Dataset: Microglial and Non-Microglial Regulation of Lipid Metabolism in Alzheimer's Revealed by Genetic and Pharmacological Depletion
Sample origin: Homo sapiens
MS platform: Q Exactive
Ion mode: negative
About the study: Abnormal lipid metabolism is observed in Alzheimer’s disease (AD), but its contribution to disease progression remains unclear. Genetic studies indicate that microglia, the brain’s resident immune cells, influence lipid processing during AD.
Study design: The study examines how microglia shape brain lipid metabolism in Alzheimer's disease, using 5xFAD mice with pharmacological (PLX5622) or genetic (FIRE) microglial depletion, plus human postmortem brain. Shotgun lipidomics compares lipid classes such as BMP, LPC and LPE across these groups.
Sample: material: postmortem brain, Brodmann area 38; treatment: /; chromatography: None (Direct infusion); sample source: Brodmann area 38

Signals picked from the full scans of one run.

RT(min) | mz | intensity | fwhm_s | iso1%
2.11 | 918.826 | 7.2e4 | 22 | -
2.11 | 723.490 | 7.1e4 | 4 | -
2.12 | 831.530 | 1.0e5 | 8 | -
2.12 | 752.507 | 1.0e5 | 11 | -
2.12 | 897.577 | 8.3e4 | 6 | -
2.12 | 905.510 | 7.7e4 | 15 | -
2.12 | 887.471 | 7.6e4 | 6 | -
2.12 | 709.937 | 7.3e4 | 10 | -
2.12 | 759.933 | 6.4e4 | 3 | -
2.13 | 909.632 | 1.0e5 | 10 | -
2.13 | 721.496 | 9.8e4 | 10 | -
2.13 | 820.540 | 9.4e4 | 11 | -
2.13 | 660.948 | 9.1e4 | 12 | -
2.13 | 665.434 | 9.0e4 | 7 | -
2.13 | 647.611 | 8.3e4 | 13 | -
2.13 | 606.875 | 8.2e4 | 6 | -
2.13 | 647.459 | 7.2e4 | 8 | -
2.15 | 804.559 | 9.6e4 | 13 | -
2.15 | 849.633 | 8.5e4 | 16 | -
2.15 | 876.661 | 7.5e4 | 14 | -
2.15 | 724.521 | 7.3e4 | 7 | -
2.15 | 876.579 | 7.3e4 | 6 | -
2.15 | 719.480 | 6.9e4 | 4 | -
2.15 | 588.488 | 6.8e4 | 8 | -
2.15 | 562.514 | 6.6e4 | 9 | -
2.15 | 684.535 | 6.3e4 | 15 | -
2.15 | 727.369 | 5.7e4 | 5 | -
2.15 | 809.662 | 5.7e4 | 5 | -
2.15 | 659.379 | 6.9e4 | 15 | -
2.15 | 916.843 | 6.4e4 | 12 | -
2.16 | 854.581 | 1.1e5 | 11 | -
2.16 | 760.533 | 8.6e4 | 9 | -
2.16 | 721.515 | 6.5e4 | 4 | -
2.17 | 806.541 | 9.6e4 | 3 | -
2.17 | 626.945 | 9.5e4 | 9 | -
2.17 | 769.527 | 9.4e4 | 15 | -
2.17 | 579.273 | 8.4e4 | 7 | -
2.17 | 792.523 | 7.1e4 | 8 | -
2.17 | 874.646 | 6.3e4 | 7 | -
2.18 | 688.386 | 4.4e4 | 8 | -
2.20 | 810.937 | 5.4e4 | 5 | -
2.21 | 878.489 | 1.0e5 | 9 | -
2.21 | 580.358 | 6.5e4 | 5 | -
2.21 | 843.509 | 6.4e4 | 14 | -
2.22 | 621.416 | 4.9e4 | 5 | -
2.22 | 756.375 | 4.8e4 | 5 | -
2.22 | 682.440 | 4.7e4 | 5 | -
2.22 | 678.458 | 1.0e5 | 3 | -
2.22 | 831.588 | 6.9e4 | 3 | -
2.22 | 916.609 | 6.9e4 | 6 | -
2.22 | 719.480 | 6.7e4 | 3 | -
2.22 | 673.388 | 5.1e4 | 3 | -
2.22 | 618.875 | 4.9e4 | 3 | -
2.22 | 787.940 | 4.4e4 | 5 | -
2.24 | 889.555 | 6.7e4 | 3 | -
2.25 | 842.497 | 4.7e4 | 3 | -
2.26 | 720.853 | 9.2e4 | 20 | -
2.26 | 580.267 | 6.6e4 | 5 | -
2.26 | 580.860 | 6.6e4 | 3 | -
2.26 | 876.928 | 6.4e4 | 21 | -
2.26 | 799.561 | 4.8e4 | 8 | -
2.29 | 678.457 | 9.1e4 | 4 | -
2.29 | 826.508 | 4.8e4 | 3 | -
2.29 | 582.277 | 4.7e4 | 7 | -
2.30 | 783.530 | 6.5e4 | 10 | -
2.31 | 759.494 | 7.1e4 | 5 | -
2.31 | 901.536 | 7.0e4 | 6 | -
2.31 | 776.501 | 6.5e4 | 5 | -
2.31 | 810.937 | 5.6e4 | 6 | -
2.32 | 823.559 | 9.3e4 | 6 | -
2.32 | 848.629 | 8.4e4 | 9 | -
2.32 | 823.575 | 6.4e4 | 5 | -
2.32 | 745.514 | 5.6e4 | 13 | -
2.32 | 768.543 | 4.3e4 | 3 | -
2.33 | 647.459 | 1.0e5 | 4 | -
2.33 | 880.505 | 9.9e4 | 11 | -
2.33 | 788.488 | 9.6e4 | 8 | -
2.33 | 603.507 | 8.9e4 | 16 | -
2.33 | 899.556 | 8.5e4 | 9 | -
2.33 | 683.495 | 8.2e4 | 4 | -
2.33 | 890.575 | 8.1e4 | 7 | -
2.33 | 700.410 | 7.8e4 | 20 | -
2.33 | 864.603 | 7.8e4 | 6 | -
2.33 | 814.588 | 7.7e4 | 11 | -
2.33 | 581.365 | 7.6e4 | 6 | -
2.33 | 617.365 | 7.0e4 | 5 | -
2.33 | 731.499 | 6.8e4 | 7 | -
2.33 | 889.663 | 6.4e4 | 3 | -
2.33 | 930.662 | 5.3e4 | 5 | -
2.33 | 850.515 | 5.2e4 | 5 | -
2.33 | 876.662 | 4.8e4 | 4 | -
2.35 | 858.463 | 9.4e4 | 23 | -
2.35 | 700.981 | 8.6e4 | 5 | -
2.35 | 820.540 | 7.7e4 | 5 | -
2.35 | 741.011 | 7.2e4 | 4 | -
2.35 | 657.480 | 6.8e4 | 4 | -
2.35 | 719.481 | 6.6e4 | 4 | -
2.35 | 858.615 | 6.5e4 | 10 | -
2.35 | 936.930 | 8.3e4 | 7 | -
2.35 | 782.490 | 6.6e4 | 8 | -
